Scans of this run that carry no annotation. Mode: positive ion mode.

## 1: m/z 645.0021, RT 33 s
83.0212:50 356.8850:78 365.9206:53 430.8243:72 434.7765:67 502.2934:100 510.8953:56 518.8193:64 584.8542:61 585.7245:69

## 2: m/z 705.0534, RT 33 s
376.9417:9 388.8455:7 480.9085:9 506.9009:7 552.7188:7 630.2004:11 644.0137:100 646.0135:8 646.7724:8 659.9783:7

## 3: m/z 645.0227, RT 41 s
246.8506:21 272.9855:24 288.9641:21 501.7591:17 518.8372:17 523.5003:19 566.4218:18 583.1307:16 601.1029:16 645.0131:100

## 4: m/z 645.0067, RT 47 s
268.9031:100 287.8993:91 320.8553:52 339.2180:48 397.9159:70 521.1238:55

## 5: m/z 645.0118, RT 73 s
156.0263:23 368.0780:29 480.8283:26 483.8127:30 539.9487:19 578.8438:27 603.0356:28 632.5177:21 640.9913:28 645.0172:100

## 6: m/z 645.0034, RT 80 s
337.0875:71 339.2234:100 409.8174:54 478.9624:81 513.9641:54 532.7016:54 535.8046:71 582.3621:52 593.8870:52 615.8655:58

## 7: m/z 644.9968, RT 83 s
174.8775:34 186.9183:34 348.0161:41 373.0447:45 533.4731:37 533.8197:32 574.6607:32 586.2238:41 589.7414:55 645.0028:100

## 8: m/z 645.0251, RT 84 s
282.8414:22 287.0115:26 406.1516:23 513.8273:19 547.7531:28 600.7392:18 618.9692:19 622.0295:28 643.2158:19 645.0175:100

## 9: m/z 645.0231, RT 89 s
121.1027:20 214.9185:25 305.8564:30 334.9138:21 354.9116:17 397.7455:18 532.9286:22 562.6024:18 609.6655:18 645.0239:100

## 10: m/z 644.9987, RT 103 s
286.8237:89 342.7712:60 357.2319:100 442.8086:77 473.1193:51 517.8243:94 552.7361:66 563.7030:46 572.6771:51 595.8445:63

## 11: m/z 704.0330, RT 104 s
182.1602:8 378.8245:8 406.9579:9 456.0076:10 465.1406:9 553.9284:15 641.6884:10 644.0123:100 645.0084:20 658.3342:12

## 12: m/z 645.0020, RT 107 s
83.0238:59 310.8473:59 388.7879:62 418.8849:84 424.9544:43 529.0694:81 568.2079:100 574.8112:65 596.7773:62 602.0328:46

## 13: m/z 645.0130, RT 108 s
168.9790:72 236.8921:77 342.8951:77 358.8210:92 394.3778:100 457.0609:82 462.3210:69 562.8133:64 605.1107:59 627.3029:64

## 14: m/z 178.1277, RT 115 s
91.0567:5 118.0848:8 119.0472:16 128.9495:7 141.1233:7 146.9655:12 149.0171:6 155.9785:8 167.0239:10 178.1246:100

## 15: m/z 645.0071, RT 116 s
315.9786:27 316.8766:22 339.2199:24 339.6742:37 427.6719:45 504.4346:23 571.5786:26 600.7682:28 604.1238:29 645.0067:100

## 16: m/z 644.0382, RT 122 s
80.9502:68 83.0197:94 203.0159:77 256.9061:100 326.9101:65 370.8430:61 421.9185:71 542.8198:87 602.0096:81 641.0160:68

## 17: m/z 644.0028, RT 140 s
173.9034:7 266.9289:11 353.0432:8 468.0373:8 482.9774:8 555.1128:8 602.0045:8 622.0466:9 640.9802:8 644.0106:100

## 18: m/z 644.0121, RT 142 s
298.8882:7 330.0229:8 338.0493:8 468.9153:9 558.7755:10 585.1062:8 589.4348:8 593.2582:8 598.9078:10 644.0130:100

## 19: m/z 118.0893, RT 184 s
91.0548:6 115.0567:6 118.0868:100

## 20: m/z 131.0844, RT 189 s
86.0979:21 91.0567:7 115.0568:6 116.0621:11 120.0279:11 129.0686:14 131.0857:100

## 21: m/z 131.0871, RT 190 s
86.0945:14 102.0113:5 115.0550:10 116.0650:8 120.0223:6 120.9810:5 129.0678:5 131.0866:100

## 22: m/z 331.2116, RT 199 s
149.0102:2 159.0867:3 167.0705:2 171.0120:2 194.9554:4 221.9726:3 297.0547:3 319.0556:3 329.1925:13 331.2094:100

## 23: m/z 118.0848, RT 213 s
94.9434:3 96.0118:6 118.0875:100

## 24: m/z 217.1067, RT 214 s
153.0040:6 166.9423:10 177.1630:8 181.1620:11 183.0143:6 202.9724:5 214.0309:8 217.1058:100

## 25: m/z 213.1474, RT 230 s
90.9803:13 117.9939:8 120.9813:8 147.9464:10 152.9783:7 165.9563:9 170.9741:7 173.9079:11 173.9319:7 213.1461:100

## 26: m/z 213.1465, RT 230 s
83.0220:9 125.9894:8 149.1304:12 164.0252:11 170.9567:7 175.0790:9 195.1253:23 200.0974:9 203.1036:9 213.1487:100

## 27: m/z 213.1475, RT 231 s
125.9860:7 147.0825:7 154.9396:8 158.0492:9 159.1186:10 162.0100:18 170.9626:11 195.1242:8 210.1471:8 213.1467:100

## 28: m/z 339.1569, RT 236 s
87.0430:13 105.0664:11 127.9803:14 181.0769:11 247.0682:11 286.9346:10 296.9670:10 317.0792:12 337.1206:12 339.1584:100

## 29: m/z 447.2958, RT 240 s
85.1042:11 205.0500:9 267.9464:10 301.3686:14 385.2372:9 388.9763:10 403.7540:9 404.9948:11 432.0936:10 447.2944:100

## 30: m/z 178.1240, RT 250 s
91.0486:9 119.0489:38 120.0535:8 130.9995:6 146.0760:6 161.1272:16 178.1232:100

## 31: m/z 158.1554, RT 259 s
102.0914:12 115.9529:6 119.0495:12 127.0526:10 129.0695:17 131.9764:9 133.9660:10 158.1542:100

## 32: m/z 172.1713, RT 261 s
86.0235:11 95.0468:10 95.0858:14 115.0075:13 131.9313:9 131.9976:11 132.9943:10 147.9900:6 152.9340:8 172.1722:100

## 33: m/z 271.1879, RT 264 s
144.0957:6 155.9730:6 181.0381:5 223.1412:5 224.0017:6 236.0974:5 236.9502:5 242.9508:6 246.9108:9 271.1878:100

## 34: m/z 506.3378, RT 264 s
117.0674:14 232.9104:12 245.0912:12 257.0140:11 271.9903:11 288.8687:11 302.8410:18 331.9799:21 468.9842:12 506.3419:100

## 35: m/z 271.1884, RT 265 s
85.0274:10 120.0921:4 122.0965:8 172.9811:5 237.0302:8 259.0251:10 271.1890:100

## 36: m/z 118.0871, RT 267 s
77.9415:3 118.0871:100

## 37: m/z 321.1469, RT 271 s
89.0659:12 143.0902:8 231.0286:7 233.1672:7 249.9330:8 273.9056:7 275.1032:7 279.0132:6 279.2388:7 321.1469:100

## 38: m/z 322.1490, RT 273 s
97.0670:50 127.0041:30 154.9826:32 171.1416:30 264.9225:28 268.0192:31 277.0878:28 289.1419:31 305.1493:30 322.1509:100

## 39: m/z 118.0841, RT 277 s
117.0709:14 118.0867:100

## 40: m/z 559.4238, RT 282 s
79.0225:12 117.0932:16 175.1343:38 233.1790:54 291.2164:14 482.9992:12 535.8979:12 541.3936:100 542.4013:48 559.4254:33

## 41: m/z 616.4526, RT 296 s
182.9712:83 204.9777:72 212.9208:60 243.9422:95 245.9379:100 246.9200:67 289.9405:71 331.9572:55 475.9893:90 559.2430:56

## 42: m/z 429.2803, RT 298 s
343.1870:7 360.9518:6 387.2140:7 388.0594:6 388.2383:9 409.0607:9 416.2519:12 424.9260:8 427.3008:6 429.2835:100

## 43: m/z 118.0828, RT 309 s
117.0681:22 118.0878:100

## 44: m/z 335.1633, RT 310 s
117.0683:15 191.0992:13 215.0860:9 217.0804:12 268.1263:7 271.0245:8 305.1619:7 330.8783:10 333.2886:9 335.1624:100

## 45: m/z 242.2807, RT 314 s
85.1047:100 118.0874:40 179.0213:35 223.1042:33 227.9334:76

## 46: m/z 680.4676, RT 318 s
288.9142:5 324.8524:4 332.1998:4 336.9705:5 610.7162:5 618.9992:4 633.6110:5 658.9915:4 659.0438:4 680.4630:100

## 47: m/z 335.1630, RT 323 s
175.1082:6 198.0734:9 202.0567:10 207.0657:6 227.1982:7 253.0123:6 301.0251:6 305.1288:9 333.1379:8 335.1624:100

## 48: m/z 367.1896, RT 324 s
179.0343:9 197.9643:10 220.8786:8 283.1025:8 297.1227:11 321.1582:8 344.0444:10 345.2183:8 365.1701:15 367.1876:100

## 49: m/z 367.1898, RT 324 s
77.0593:7 89.0593:12 158.1056:8 161.1428:10 163.1478:5 179.0021:7 185.0063:6 321.0561:7 365.1066:6 367.1914:100

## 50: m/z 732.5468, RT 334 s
117.0915:100 125.0001:29 175.1306:72 233.1776:88 367.2664:32 404.9865:34 592.9287:32 715.4868:32 715.5283:32 732.5515:85

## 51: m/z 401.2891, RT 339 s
117.9589:8 178.8712:8 203.9985:12 241.0022:8 250.9419:7 259.1459:8 302.8336:8 319.9962:8 394.6587:8 401.2869:100

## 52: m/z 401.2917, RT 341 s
135.0847:7 147.1208:13 164.0529:6 187.0552:12 219.0237:10 339.2108:7 357.3201:13 376.8025:9 399.2772:6 401.2874:100

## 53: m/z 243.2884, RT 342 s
85.1062:26 113.1333:13 199.1533:14 243.2884:100

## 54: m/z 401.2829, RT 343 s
133.9594:10 140.0658:9 185.0788:8 209.0299:9 339.2416:9 339.8459:11 348.8077:10 356.9924:10 399.2703:9 401.2860:100

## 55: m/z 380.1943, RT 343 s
145.1229:10 158.0030:10 231.1283:12 239.1530:18 246.9189:9 279.9626:9 326.1448:9 329.1144:11 344.1426:11 380.1944:100

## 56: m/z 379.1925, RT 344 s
146.1004:6 227.2025:6 313.1666:8 333.0377:8 342.7306:8 343.1824:8 357.2274:9 377.2590:6 377.6840:13 379.1899:100

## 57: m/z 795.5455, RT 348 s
129.1040:7 133.1024:7 171.1094:7 224.1367:9 259.1552:8 461.2381:8 557.0345:8 754.4086:8 774.0623:11 795.5392:100

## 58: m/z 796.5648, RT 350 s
119.0858:11 190.1240:11 202.0807:15 271.1687:10 345.1982:10 352.8517:10 352.9858:10 367.1437:10 516.2264:11 796.5605:100

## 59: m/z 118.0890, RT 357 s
100.0785:5 115.0550:7 118.0869:100

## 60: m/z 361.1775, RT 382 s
172.9599:3 204.9981:4 209.0780:4 277.2173:5 314.8388:5 354.7356:3 361.1779:100

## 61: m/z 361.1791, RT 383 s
119.0916:7 123.0134:6 125.1001:6 195.1181:6 210.1109:6 237.8094:6 297.0991:6 341.2515:6 359.2142:6 361.1770:100

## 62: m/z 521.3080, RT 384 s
137.0158:9 164.9288:7 184.0790:16 242.2845:8 280.1133:9 400.9878:7 455.1591:7 497.3398:6 519.2533:14 521.3102:100

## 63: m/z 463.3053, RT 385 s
110.1035:5 125.1245:5 144.0822:5 165.1346:6 251.0140:4 325.2188:4 411.8439:5 444.2082:4 445.2746:4 463.3041:100

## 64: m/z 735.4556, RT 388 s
135.0509:9 145.0904:9 184.0754:11 204.9944:12 279.0703:9 380.0213:11 404.8423:9 654.5439:11 690.4598:12 735.4487:100

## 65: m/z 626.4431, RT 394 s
204.9774:9 212.9176:8 247.9337:9 267.9410:7 320.2047:6 541.0087:7 622.0385:7 623.0334:100 624.0302:36 626.4423:14

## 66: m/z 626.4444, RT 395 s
210.9256:9 332.9512:8 415.9724:8 477.0083:11 478.0052:10 559.0331:9 622.0336:20 623.0301:100 623.3668:10 624.0341:35

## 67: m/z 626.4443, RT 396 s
227.9255:5 245.9378:5 331.9659:10 352.9680:5 478.9597:7 541.0104:18 559.0154:8 622.0271:8 623.0290:100 624.0365:43

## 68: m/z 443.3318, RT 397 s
176.1407:7 205.1735:6 304.8976:5 366.9224:11 381.8130:5 399.2789:7 415.9003:6 443.3340:100

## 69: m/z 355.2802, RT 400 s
77.0070:16 147.0818:19 155.0562:11 178.7829:14 209.1335:13 275.1839:9 313.3023:24 331.3057:28 333.3134:10 355.2829:100

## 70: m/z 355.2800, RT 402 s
78.0073:10 93.0384:8 107.0520:6 117.0721:7 313.2881:24 315.3005:8 331.2991:19 335.0112:9 349.3167:7 355.2819:100

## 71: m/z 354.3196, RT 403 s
75.0269:44 79.0204:36 131.0855:27 259.0956:34 288.0694:45 313.2897:32 331.2756:31 331.2989:35 332.3090:100 349.3112:47

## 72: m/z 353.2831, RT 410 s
93.0355:43 95.0161:86 113.0781:63 133.0652:43 151.0964:100 230.1057:43 237.2087:62 243.1432:38 313.2910:41 331.3109:76

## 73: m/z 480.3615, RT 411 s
87.0485:14 89.0585:8 283.1724:24 366.7810:9 433.5224:9 449.8493:9 465.3732:34 466.3848:17 477.2971:10 480.3613:100

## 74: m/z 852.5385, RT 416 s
166.9257:21 225.1028:21 302.8383:23 357.0467:24 441.2359:24 606.1963:23 731.5516:23 792.1091:34 805.5478:39 852.5348:100

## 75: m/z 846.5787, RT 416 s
87.0433:34 146.0935:13 201.1158:8 437.2889:11 678.5411:9 688.9656:9 718.4728:10 802.9009:10 805.5292:15 846.5815:100

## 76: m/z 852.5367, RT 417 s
90.8992:25 142.0665:24 352.2469:27 419.3036:22 461.2979:20 632.3993:25 805.5350:35 806.5326:31 848.5922:21 852.5393:100

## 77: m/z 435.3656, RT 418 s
98.9849:100 222.9788:9 286.0993:7 357.1635:7 358.8070:10 378.9925:9 390.9763:6 396.0904:6 420.0877:6 421.3525:6

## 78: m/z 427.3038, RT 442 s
86.0593:8 141.0912:6 285.1342:10 367.1942:6 367.8217:7 368.1703:6 425.2430:15 425.2840:10 425.3699:9 427.3044:100

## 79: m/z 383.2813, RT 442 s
145.1457:13 149.0132:9 155.1421:9 167.0704:8 184.8889:9 187.1432:10 244.0996:11 303.2988:10 381.3341:14 383.2801:100

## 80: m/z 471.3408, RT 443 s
87.0438:100 153.0034:57 171.1392:35 296.9578:55 308.8059:41 310.3045:51 469.1926:45 469.3197:78

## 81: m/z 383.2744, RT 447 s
127.0353:5 185.8710:7 246.1588:6 300.2422:8 339.2703:6 366.2374:6 367.3450:7 381.2040:6 381.3329:15 383.2759:100

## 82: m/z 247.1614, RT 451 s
124.0863:100 125.0875:12 126.1171:4 165.1109:14 180.9131:8 206.1364:7 220.0092:5 221.1505:10 237.0967:5

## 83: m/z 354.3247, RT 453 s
77.0058:12 79.0216:11 83.0822:11 99.0618:14 131.0870:20 313.2937:35 314.2879:15 331.3042:100 332.3085:33 354.3214:61

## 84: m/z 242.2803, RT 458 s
85.1017:100 177.8770:40

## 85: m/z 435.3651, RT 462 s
98.9429:8 98.9842:100 116.9936:13 197.0146:5 208.9093:7 213.0079:14 273.8170:6 301.2182:11 308.2020:7 435.3622:8

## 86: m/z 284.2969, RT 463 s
103.0940:7 119.0866:8 129.0907:7 163.0775:10 242.2872:8 247.2399:8 248.2579:13 266.2563:10 282.2898:12 284.2942:100

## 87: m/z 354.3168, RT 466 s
95.0178:12 99.0646:19 147.0860:9 259.1480:13 313.2953:13 331.3039:100 331.8833:9 332.3038:18 349.3115:9 354.3173:55

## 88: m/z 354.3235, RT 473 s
77.0061:7 85.0998:5 131.0903:12 141.1119:6 150.0991:6 295.2895:8 331.3054:100 332.2980:12 349.3200:11 354.3208:40

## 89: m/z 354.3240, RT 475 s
75.0245:22 77.0061:21 99.0670:16 117.0740:22 131.0902:27 313.2795:28 331.3040:100 332.3134:24 349.3150:17 354.3214:61

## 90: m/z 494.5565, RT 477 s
133.0843:70 155.0181:100 162.9131:57 173.0101:66 177.1129:87 234.2343:51 267.2013:66 457.3379:68 491.3902:66 492.3510:66

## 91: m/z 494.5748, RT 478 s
98.9860:100 137.0589:21 213.1084:26 294.9840:20 363.1394:29 419.2242:20 419.2570:40 437.3538:28 469.3557:18 492.5418:32

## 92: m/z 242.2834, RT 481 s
85.1016:12 200.1109:4 208.8831:4 242.2866:100

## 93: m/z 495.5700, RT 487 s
85.1032:16 98.9815:9 105.0713:11 219.9524:17 255.2074:8 346.1225:9 355.2366:6 436.3557:7 457.3421:22 495.5693:100

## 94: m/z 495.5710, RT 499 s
98.9836:17 133.9739:10 181.0484:8 221.0940:13 226.9478:10 283.1769:7 432.3102:8 493.3066:11 493.5466:9 495.5690:100

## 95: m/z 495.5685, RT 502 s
98.9841:54 180.9539:10 255.2491:12 267.1733:11 284.8286:16 384.3151:10 386.7659:14 432.3258:13 493.1028:13 495.5702:100

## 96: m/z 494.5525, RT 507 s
87.0465:17 98.9845:100 116.9929:17 124.1224:17 204.1514:20 221.1468:25 261.1769:18 267.1680:31 284.8118:23 458.9671:20

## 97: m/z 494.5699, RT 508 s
83.0114:5 97.0983:4 98.9855:14 117.0929:4 267.1786:5 270.0219:5 335.1893:4 435.3597:11 479.3582:5 494.5670:100

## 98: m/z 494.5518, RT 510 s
98.9838:100 101.0939:15 113.0917:15 116.9936:14 169.1931:20 267.1778:38 299.1823:13 363.1876:13 435.3567:19 472.1779:18

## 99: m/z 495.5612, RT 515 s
87.0480:100 88.0393:56 90.9777:49 98.9904:38 149.1355:44 172.1248:30 267.1686:89 374.2694:30 382.8512:41 435.3540:82

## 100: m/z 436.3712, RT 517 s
98.9846:100 116.9954:12 214.9952:4 229.0054:5 267.1784:4 268.1803:4 433.2922:4 434.3022:4

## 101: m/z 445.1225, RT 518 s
111.0163:37 166.0890:29 167.0590:46 225.0432:41 308.7047:32 359.0368:100 417.6594:38 429.0823:69 443.3227:69 445.1201:38

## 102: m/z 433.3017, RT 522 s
98.9846:100 116.9947:5 139.0835:5 165.0860:5 167.0722:6 196.9832:7 197.0101:5 213.0054:16 229.0096:6 433.3073:17

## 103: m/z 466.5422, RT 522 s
162.9107:45 172.1191:63 191.1433:73 221.1142:36 224.0625:43 225.0413:100 315.2926:54 381.0586:36 385.7388:46 464.3445:61

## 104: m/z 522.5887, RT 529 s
99.0811:31 188.9164:34 190.9018:100 191.9030:73 208.9118:82 211.0914:31 225.0411:34 513.9258:39 519.3038:30 520.5826:54

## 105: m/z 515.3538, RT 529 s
138.0589:10 154.0914:9 168.9182:9 181.9536:13 183.1752:10 229.0028:9 427.2612:8 435.0912:10 468.3666:14 515.3538:100

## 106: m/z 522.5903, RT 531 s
87.0562:20 133.0836:25 189.0920:23 190.9026:100 191.9043:25 225.0487:53 354.7963:24 354.8198:23 358.8074:22 520.5811:38

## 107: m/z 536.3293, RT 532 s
175.1497:15 180.9121:10 198.9165:16 253.0473:11 281.2905:10 282.2815:100 283.2890:17 421.2294:14 422.2401:15 477.2959:23

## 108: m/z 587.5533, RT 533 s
217.1466:12 229.1938:10 285.7885:12 296.9273:12 420.3073:8 544.2554:12 558.0237:17 559.0187:10 585.4105:12 587.5494:100

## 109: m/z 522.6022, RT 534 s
170.0929:8 190.9061:29 193.0843:7 208.9146:11 215.1655:9 270.3192:9 289.1392:8 481.4805:8 515.9055:8 522.5983:100

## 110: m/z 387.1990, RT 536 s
105.0729:7 184.8821:7 220.0077:8 281.0096:6 338.3397:7 340.3456:13 341.1986:11 385.2633:50 385.2972:22 387.2005:100

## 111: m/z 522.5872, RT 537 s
125.0980:17 190.9040:100 203.1737:16 205.0513:17 220.0134:17 306.1272:17 407.2974:18 479.5034:20 497.8759:20 501.3392:17

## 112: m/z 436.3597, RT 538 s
98.9848:100 116.9946:10 267.1777:5 284.1325:3 394.9901:3

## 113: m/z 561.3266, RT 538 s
281.3039:13 282.2804:100 283.2808:5 299.3078:11 309.3312:10 310.3116:97 311.3111:6 327.3347:10 559.3786:24 561.3256:21

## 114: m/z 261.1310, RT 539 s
131.0867:7 190.0747:5 231.0305:10 241.8654:9 261.1325:100

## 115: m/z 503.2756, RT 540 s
131.0871:27 160.9066:32 177.1212:55 225.0453:41 280.3090:32 343.2021:35 368.8705:47 431.2791:39 457.2896:65 501.3440:100

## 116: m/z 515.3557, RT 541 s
80.9546:8 90.9780:7 190.9015:27 210.9111:7 290.8257:17 299.0568:8 400.2822:9 469.3095:8 512.5309:7 515.3541:100

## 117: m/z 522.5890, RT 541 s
117.0930:7 190.9012:24 192.8992:5 300.0624:5 308.8329:5 343.2408:12 353.2775:8 507.5614:6 520.4562:8 522.5964:100

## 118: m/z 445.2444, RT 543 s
135.0375:7 135.1173:5 245.0801:6 370.2391:5 399.2361:7 402.7358:7 429.0937:5 443.0207:6 443.3301:28 445.2406:100

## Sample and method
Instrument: maXis
Study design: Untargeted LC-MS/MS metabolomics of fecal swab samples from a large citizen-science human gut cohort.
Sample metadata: run type: blank
Study: AmericanGut3K dataset
